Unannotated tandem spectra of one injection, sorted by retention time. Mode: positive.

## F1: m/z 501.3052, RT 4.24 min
499.351: 19
499.286: 19
499.247: 16
499.085: 16
487.261: 17
482.302: 24
481.197: 21
470.272: 18
467.693: 14
464.273: 64
439.249: 14
430.214: 17
385.659: 14
340.157: 15
322.686: 14
317.134: 15
305.176: 18
303.152: 18
302.160: 17
302.129: 17
299.127: 22
261.083: 14
219.114: 16
196.075: 20
180.081: 100
173.045: 14
169.084: 27
168.080: 22
157.090: 14
152.049: 22
148.089: 45
143.061: 18
135.095: 21
127.055: 14
126.066: 29
123.029: 21

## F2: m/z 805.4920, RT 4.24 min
805.492: 25
597.365: 7
514.309: 35
513.303: 86
502.306: 14
501.305: 46
389.217: 10
388.214: 36
387.210: 4
344.195: 6
343.192: 12
306.181: 5
305.173: 20
293.172: 4
209.111: 14
181.084: 15
180.081: 100
148.088: 19

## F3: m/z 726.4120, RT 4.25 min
726.406: 16
595.347: 6
436.218: 5
435.224: 19
434.225: 53
433.201: 5
422.223: 9
310.135: 21
309.133: 100
305.176: 12
181.084: 13
180.082: 72
162.068: 7
120.056: 5

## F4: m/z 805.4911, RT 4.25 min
805.492: 26
597.366: 7
595.345: 5
515.308: 7
514.307: 26
513.304: 100
511.289: 6
502.309: 18
501.306: 59
389.214: 6
388.215: 29
343.193: 14
306.179: 7
305.174: 25
303.160: 5
209.109: 17
181.084: 6
180.082: 84
148.089: 17

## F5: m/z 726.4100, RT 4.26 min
726.409: 23
724.403: 6
724.325: 6
723.340: 7
593.336: 5
436.234: 7
435.217: 12
434.225: 49
432.203: 14
422.219: 8
391.767: 5
377.117: 4
364.176: 4
345.169: 8
310.134: 10
309.132: 100
306.168: 5
305.172: 5
299.163: 6
297.130: 6
293.169: 4
180.083: 90
162.071: 10
150.067: 11
123.018: 5
120.054: 7

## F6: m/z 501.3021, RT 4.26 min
499.765: 16
499.348: 19
499.314: 38
499.173: 37
498.292: 30
498.241: 18
472.358: 17
472.234: 41
429.306: 17
412.213: 33
375.192: 22
361.235: 16
347.149: 43
346.142: 75
345.137: 52
329.137: 37
328.149: 20
311.192: 19
302.122: 26
301.143: 24
288.068: 17
287.126: 100
273.112: 25
251.084: 17
243.075: 17
241.113: 17
239.162: 17
227.100: 17
180.078: 87
179.071: 17
175.130: 19
166.835: 16
150.067: 29
133.076: 18
126.066: 30
85.057: 18

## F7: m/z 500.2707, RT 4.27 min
500.272: 100
498.308: 7
486.262: 3
485.725: 4
482.308: 4
472.250: 6
466.268: 3
464.278: 4
440.249: 4
427.274: 3
412.214: 3
386.169: 4
375.181: 9
347.152: 6
346.142: 12
345.136: 17
308.180: 3
287.125: 16
277.204: 4
273.110: 5
239.128: 3
236.085: 4
227.158: 4
198.105: 3
197.093: 3
187.122: 4
181.090: 5
180.080: 18
175.124: 4
168.074: 4
166.069: 3
136.018: 3
131.043: 5
126.065: 5
122.073: 5
83.053: 5

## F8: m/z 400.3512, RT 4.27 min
400.350: 100
398.335: 23
388.217: 3
384.244: 1
367.235: 1
355.243: 1
343.194: 4
325.179: 1
324.154: 1
305.173: 2
303.159: 1
302.272: 2
293.177: 5
267.916: 1
209.109: 3
190.031: 1
181.087: 2
180.081: 19
169.087: 2
168.081: 7
148.089: 6
138.065: 1
126.065: 4
99.087: 1

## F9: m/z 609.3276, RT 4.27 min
609.332: 100
607.362: 7
607.310: 16
607.242: 8
593.323: 6
513.306: 7
486.262: 23
485.244: 33
484.240: 65
468.243: 11
467.170: 7
438.246: 6
426.240: 6
361.172: 14
345.167: 12
344.174: 7
344.136: 7
343.160: 18
332.154: 12
331.156: 64
318.138: 7
317.138: 26
315.123: 10
315.041: 28
305.174: 13
305.114: 6
301.154: 10
300.132: 6
289.138: 7
281.125: 7
271.130: 7
221.077: 15
212.113: 7
193.070: 10
180.082: 35
126.067: 9

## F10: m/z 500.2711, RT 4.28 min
500.270: 100
498.296: 4
498.203: 5
497.259: 5
486.325: 3
482.286: 3
480.326: 3
472.234: 3
463.273: 3
461.154: 4
437.251: 3
376.187: 3
375.182: 8
347.144: 8
346.142: 17
345.134: 9
340.165: 3
329.147: 5
326.156: 3
287.128: 16
285.120: 4
273.207: 3
273.111: 5
272.100: 4
268.137: 3
223.070: 3
214.086: 3
209.114: 5
204.124: 3
201.071: 4
200.095: 4
199.104: 3
199.073: 4
180.080: 19
136.055: 3
81.038: 5

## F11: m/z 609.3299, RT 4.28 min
609.329: 100
607.352: 15
607.299: 15
607.236: 18
595.357: 11
593.326: 11
585.165: 11
554.234: 11
527.179: 13
487.256: 11
486.329: 11
485.243: 41
484.236: 92
468.236: 12
447.177: 12
348.201: 10
344.156: 13
331.153: 34
317.140: 44
315.034: 65
305.163: 16
303.156: 11
301.146: 11
289.147: 12
242.098: 11
223.143: 12
195.109: 11
187.086: 13
181.085: 12
180.083: 72
178.063: 12
167.066: 11
166.066: 12
157.060: 13
126.065: 22
86.066: 11

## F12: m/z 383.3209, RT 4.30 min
383.317: 5
366.313: 19
365.308: 100
365.090: 6
348.275: 17
348.178: 4
293.101: 4
180.079: 8
161.115: 5
134.074: 8
123.016: 6

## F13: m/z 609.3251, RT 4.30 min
609.323: 100
607.325: 16
606.383: 9
549.377: 9
486.254: 26
485.244: 31
484.238: 72
468.245: 19
464.174: 19
408.183: 12
367.106: 10
361.169: 10
345.179: 9
344.154: 9
343.156: 24
332.160: 18
331.154: 46
318.146: 16
317.136: 39
315.043: 14
305.175: 18
303.157: 13
301.139: 12
293.173: 18
289.133: 11
283.127: 17
271.132: 13
269.113: 9
221.073: 29
198.097: 10
181.092: 9
180.081: 49
168.083: 10
164.049: 9
133.078: 8
116.044: 9

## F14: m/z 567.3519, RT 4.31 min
567.353: 17
565.348: 6
306.179: 6
305.173: 17
181.088: 7
180.081: 100

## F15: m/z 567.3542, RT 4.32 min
567.353: 27
565.342: 11
564.359: 6
306.176: 17
305.176: 36
293.173: 5
181.084: 10
180.082: 100
126.067: 9

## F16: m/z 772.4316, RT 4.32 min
772.436: 100
770.422: 18
769.441: 8
769.405: 8
769.375: 8
704.188: 8
661.363: 8
648.365: 8
647.356: 41
637.329: 8
568.895: 9
533.249: 9
502.270: 11
501.262: 10
490.250: 8
485.241: 14
482.257: 20
476.198: 8
475.257: 7
470.260: 9
468.254: 8
467.166: 8
392.160: 8
359.160: 12
358.175: 10
357.170: 28
355.154: 8
343.155: 8
313.142: 10
304.170: 7
303.151: 10
294.145: 7
285.144: 10
267.138: 10
244.131: 7
180.081: 38

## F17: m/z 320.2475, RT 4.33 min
320.248: 100
318.279: 2
318.175: 2
318.148: 2
300.130: 2
290.267: 2
288.133: 3
278.991: 2
257.137: 2
248.129: 2
234.124: 2
229.126: 2
228.036: 2
223.127: 2
220.189: 2
217.069: 2
209.113: 2
204.125: 2
197.016: 2
177.048: 2
173.043: 2
171.097: 2
162.070: 2
149.077: 2
138.981: 2
137.037: 2
130.042: 2
129.047: 2
111.051: 2
101.029: 2
97.089: 2
85.038: 2
84.053: 3
83.055: 2
83.016: 2
80.017: 15

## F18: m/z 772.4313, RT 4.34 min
772.430: 100
770.429: 6
729.987: 5
649.362: 5
648.347: 9
647.348: 21
602.308: 6
565.278: 4
557.307: 6
507.235: 5
484.270: 13
484.243: 14
483.172: 7
482.267: 12
480.241: 10
470.260: 5
460.207: 5
454.272: 7
381.138: 5
365.186: 5
360.108: 4
359.148: 9
357.175: 18
353.161: 5
313.148: 5
303.163: 8
299.123: 5
286.132: 4
249.117: 5
229.132: 5
227.155: 6
183.061: 4
180.083: 18
162.069: 8
158.944: 5
86.066: 5

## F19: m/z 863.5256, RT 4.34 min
863.526: 49
861.443: 19
819.502: 23
819.006: 32
818.501: 51
787.479: 27
762.456: 19
698.437: 14
676.391: 14
675.397: 48
674.389: 100
596.344: 23
595.351: 61
585.342: 27
473.270: 17
472.245: 28
456.287: 20
430.259: 22
370.203: 15
355.223: 19
345.171: 25
331.191: 46
325.174: 14
313.171: 21
305.173: 24
246.118: 15
245.113: 36
242.133: 17
217.117: 34
215.122: 35
214.138: 15
197.114: 19
188.130: 17
187.126: 29
180.082: 29
86.065: 16

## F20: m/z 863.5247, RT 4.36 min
863.531: 46
826.489: 16
825.474: 14
819.505: 28
819.000: 58
818.492: 65
762.450: 26
761.954: 19
698.426: 21
675.395: 38
674.392: 100
595.347: 61
585.333: 14
569.370: 18
472.251: 21
470.256: 31
456.280: 17
430.261: 15
370.198: 22
345.168: 16
344.186: 17
331.188: 46
313.174: 12
245.111: 45
242.137: 21
225.110: 15
217.117: 52
215.119: 31
214.138: 15
203.122: 20
197.109: 16
187.125: 30
180.079: 12
101.044: 21
86.067: 12
84.014: 13

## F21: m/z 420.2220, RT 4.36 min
303.160: 4
296.133: 14
295.132: 100
291.162: 10
280.103: 7
180.081: 9
167.066: 4
166.065: 15
130.040: 21

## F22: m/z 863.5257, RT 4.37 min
863.520: 38
819.504: 17
819.001: 45
818.503: 42
787.472: 17
762.461: 23
761.956: 22
697.421: 20
676.396: 15
675.390: 32
674.388: 89
597.359: 17
596.356: 54
595.346: 100
573.240: 16
473.249: 15
472.245: 33
470.257: 25
456.282: 15
448.150: 14
355.225: 12
353.177: 17
345.172: 25
331.187: 51
314.167: 14
303.161: 13
245.113: 45
242.134: 44
240.084: 19
228.115: 13
217.115: 16
215.122: 22
214.135: 16
197.109: 12
187.124: 42
180.083: 17

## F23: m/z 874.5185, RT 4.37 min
874.517: 100
829.984: 16
820.054: 15
753.367: 17
751.945: 17
697.394: 22
696.372: 41
695.389: 17
687.310: 19
679.366: 16
629.299: 19
583.308: 19
564.356: 14
545.654: 15
534.352: 21
528.399: 14
519.234: 15
492.246: 17
452.284: 20
418.085: 19
370.197: 19
364.147: 14
346.150: 15
314.162: 15
313.178: 17
285.167: 15
282.168: 16
280.107: 15
245.112: 18
242.163: 16
239.124: 17
216.123: 18
215.123: 22
197.109: 15
187.126: 43
180.085: 53

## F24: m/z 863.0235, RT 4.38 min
863.021: 24
819.500: 13
819.001: 42
818.497: 26
787.475: 10
761.952: 14
751.373: 9
698.423: 11
675.397: 24
674.393: 61
597.350: 9
596.353: 25
595.348: 100
585.345: 12
573.293: 8
573.251: 10
483.283: 15
472.257: 14
470.263: 18
456.285: 9
430.262: 9
345.174: 23
331.186: 14
257.108: 8
246.119: 8
245.111: 18
242.136: 19
228.117: 8
218.120: 10
217.116: 12
215.123: 31
203.120: 15
197.108: 12
187.123: 17
180.080: 17
101.042: 13

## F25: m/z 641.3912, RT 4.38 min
639.452: 8
639.328: 9
638.279: 5
605.340: 6
513.207: 5
494.682: 5
488.196: 6
424.224: 5
420.167: 6
418.144: 5
380.227: 5
350.204: 45
349.202: 100
306.188: 5
301.109: 6
289.175: 5
283.094: 5
279.125: 5
272.112: 6
251.052: 5
226.108: 8
225.117: 10
224.111: 100
221.058: 6
208.104: 6
207.103: 7
206.099: 69
206.066: 8
182.090: 5
181.085: 15
180.081: 42
166.068: 17
165.090: 11
164.084: 30
130.039: 8
123.039: 5

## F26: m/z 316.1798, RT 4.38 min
316.178: 100
303.111: 3
302.136: 3
298.261: 5
283.189: 4
276.137: 3
275.015: 3
248.008: 3
235.033: 3
228.104: 3
227.087: 5
227.038: 3
214.911: 3
211.078: 3
187.132: 3
187.090: 4
178.985: 3
178.057: 3
166.098: 3
161.112: 3
160.149: 3
159.094: 3
151.053: 3
145.042: 4
143.034: 3
139.013: 3
134.087: 4
126.068: 6
123.017: 3
121.037: 3
119.059: 3
109.038: 3
99.053: 3
99.034: 3
98.031: 12
81.002: 6

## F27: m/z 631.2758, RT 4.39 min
631.275: 73
629.320: 14
629.279: 11
628.324: 12
614.268: 13
613.258: 15
587.277: 9
570.268: 10
551.227: 13
499.222: 9
489.209: 10
480.208: 23
463.200: 30
462.198: 100
446.190: 14
445.188: 19
444.190: 48
429.176: 10
347.148: 21
336.203: 11
311.125: 18
305.176: 12
301.141: 13
297.109: 28
293.167: 17
286.151: 11
285.148: 49
285.113: 10
279.100: 17
211.104: 10
211.043: 10
210.093: 14
180.083: 38
166.063: 15
160.017: 12
150.990: 10

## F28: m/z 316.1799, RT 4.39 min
316.177: 100
314.255: 11
314.160: 7
299.173: 11
298.175: 13
296.937: 6
296.212: 10
256.058: 7
254.043: 6
253.114: 6
253.057: 8
245.088: 8
229.123: 7
227.094: 6
222.027: 6
215.038: 6
211.068: 6
194.098: 6
193.111: 6
188.998: 7
187.011: 8
177.070: 7
160.014: 6
159.059: 7
152.050: 6
150.983: 6
130.969: 6
126.074: 8
125.073: 9
123.021: 14
110.947: 7
107.059: 13
99.033: 6
96.982: 6
83.056: 7
79.022: 7

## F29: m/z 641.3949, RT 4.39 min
639.306: 8
638.379: 6
625.249: 6
623.239: 7
594.346: 6
532.660: 5
399.253: 7
394.173: 6
350.207: 25
349.204: 100
347.194: 5
347.154: 7
306.175: 10
305.155: 6
303.169: 7
289.176: 6
286.142: 5
267.102: 5
249.108: 8
225.113: 16
224.115: 21
224.042: 6
221.090: 6
207.100: 6
206.097: 49
194.990: 5
194.100: 6
181.080: 7
181.065: 6
180.081: 35
177.035: 6
164.085: 23
162.072: 5
132.059: 5
126.063: 11
116.043: 6

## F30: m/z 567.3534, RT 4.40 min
567.351: 11
565.373: 7
565.328: 5
430.324: 4
305.171: 18
181.087: 14
180.081: 100
133.077: 4

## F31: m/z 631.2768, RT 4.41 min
631.278: 64
629.326: 10
617.365: 12
617.320: 16
614.273: 9
613.258: 10
587.288: 16
540.271: 8
480.212: 21
463.200: 25
462.199: 100
454.229: 9
445.190: 11
444.186: 20
429.167: 10
347.158: 13
336.150: 9
335.152: 8
312.149: 8
311.132: 19
297.112: 31
286.150: 19
285.147: 35
284.107: 8
283.136: 8
283.092: 17
279.097: 15
270.124: 9
254.126: 7
253.116: 13
237.088: 7
211.102: 8
210.099: 13
180.082: 45
160.019: 11
120.059: 9

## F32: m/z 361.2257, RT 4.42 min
361.226: 100
359.211: 7
344.235: 6
343.253: 4
342.715: 7
338.096: 6
333.881: 4
325.169: 4
324.241: 5
320.090: 5
318.995: 5
303.040: 4
285.145: 6
285.080: 7
271.201: 4
253.185: 5
253.139: 4
249.098: 5
243.067: 5
242.038: 4
236.151: 4
214.087: 4
206.068: 5
192.082: 4
188.904: 4
187.127: 4
185.109: 5
179.955: 4
179.056: 5
174.129: 6
169.100: 4
163.100: 4
149.081: 5
119.061: 4
110.045: 9
81.039: 5

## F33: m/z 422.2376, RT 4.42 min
403.317: 6
386.306: 5
385.302: 12
305.175: 8
294.176: 9
293.173: 70
181.086: 5
180.082: 28
168.081: 20
131.042: 5
130.040: 100

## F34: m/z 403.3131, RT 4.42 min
403.312: 26
401.353: 100
400.351: 14
386.304: 14
385.305: 79
368.299: 6
367.288: 10
359.176: 5
349.281: 8
255.190: 6
254.186: 5
253.180: 9
241.176: 5
239.164: 12
227.161: 4
215.159: 5
213.148: 5
211.131: 5
199.130: 8
197.114: 4
187.126: 7
185.108: 7
180.083: 16
173.115: 7
168.082: 6
161.112: 7
159.094: 9
157.078: 9
147.095: 10
145.079: 11
143.061: 5
137.074: 5
135.094: 10
133.078: 8
119.058: 11
95.055: 7

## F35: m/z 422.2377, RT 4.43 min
403.315: 8
386.305: 10
385.303: 24
305.176: 8
294.178: 12
293.174: 62
180.081: 30
168.081: 23
131.043: 11
130.040: 100

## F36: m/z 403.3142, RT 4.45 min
403.316: 30
401.353: 51
400.357: 6
386.308: 22
385.302: 100
368.295: 4
367.289: 9
349.284: 8
323.266: 4
305.177: 5
255.194: 4
254.185: 7
253.178: 5
241.177: 4
227.162: 4
215.161: 5
213.147: 6
180.083: 12
145.077: 7
129.067: 9

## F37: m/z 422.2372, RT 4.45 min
403.315: 9
386.304: 9
385.302: 33
367.290: 5
349.276: 7
294.181: 5
293.174: 50
281.217: 4
180.081: 31
168.081: 32
157.078: 5
150.070: 5
131.045: 14
130.040: 100
129.067: 4

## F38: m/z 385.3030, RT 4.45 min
385.304: 100
383.717: 5
383.258: 10
367.287: 11
367.122: 5
349.282: 6
323.265: 11
323.147: 8
323.059: 5
309.248: 7
293.118: 5
281.216: 9
241.174: 10
228.083: 5
227.157: 9
213.180: 7
213.149: 5
203.170: 6
201.144: 10
185.114: 6
183.076: 5
180.081: 7
170.084: 5
161.113: 5
159.092: 11
159.057: 5
151.053: 6
149.109: 6
143.062: 6
137.071: 6
131.060: 5
129.066: 17
127.050: 10
121.073: 7
95.055: 15
81.040: 8

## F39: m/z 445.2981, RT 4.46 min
445.299: 100
429.291: 2
428.289: 3
427.236: 2
425.207: 2
420.229: 3
412.270: 2
411.284: 4
407.286: 4
393.282: 2
389.262: 3
364.189: 2
334.186: 2
317.204: 2
317.139: 2
309.178: 2
305.241: 2
295.171: 2
275.063: 2
250.061: 2
235.094: 2
227.168: 2
209.113: 2
207.096: 2
185.087: 2
181.070: 2
180.081: 4
171.094: 2
166.067: 2
162.033: 3
153.086: 2
145.081: 3
135.053: 2
129.031: 2
109.074: 4
107.057: 2

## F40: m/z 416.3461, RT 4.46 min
416.346: 100
414.319: 5
414.294: 6
414.223: 3
414.169: 3
399.328: 4
398.314: 5
397.297: 5
379.233: 3
373.262: 4
359.269: 3
344.160: 3
343.164: 4
326.766: 3
273.205: 7
256.198: 4
255.191: 3
253.087: 3
249.170: 6
230.102: 7
228.090: 3
227.083: 3
215.126: 4
204.067: 3
181.081: 6
168.080: 4
161.111: 16
149.111: 4
139.085: 3
133.077: 5
126.064: 3
121.035: 3
108.053: 3
98.068: 3
92.035: 3
83.054: 5

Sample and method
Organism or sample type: Homo sapiens
Acquired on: maXis
Material: feces on swab
Treatment: storage in 100% ethanol
Study: 20200205 FecalKit LCMS Evaluation
Repository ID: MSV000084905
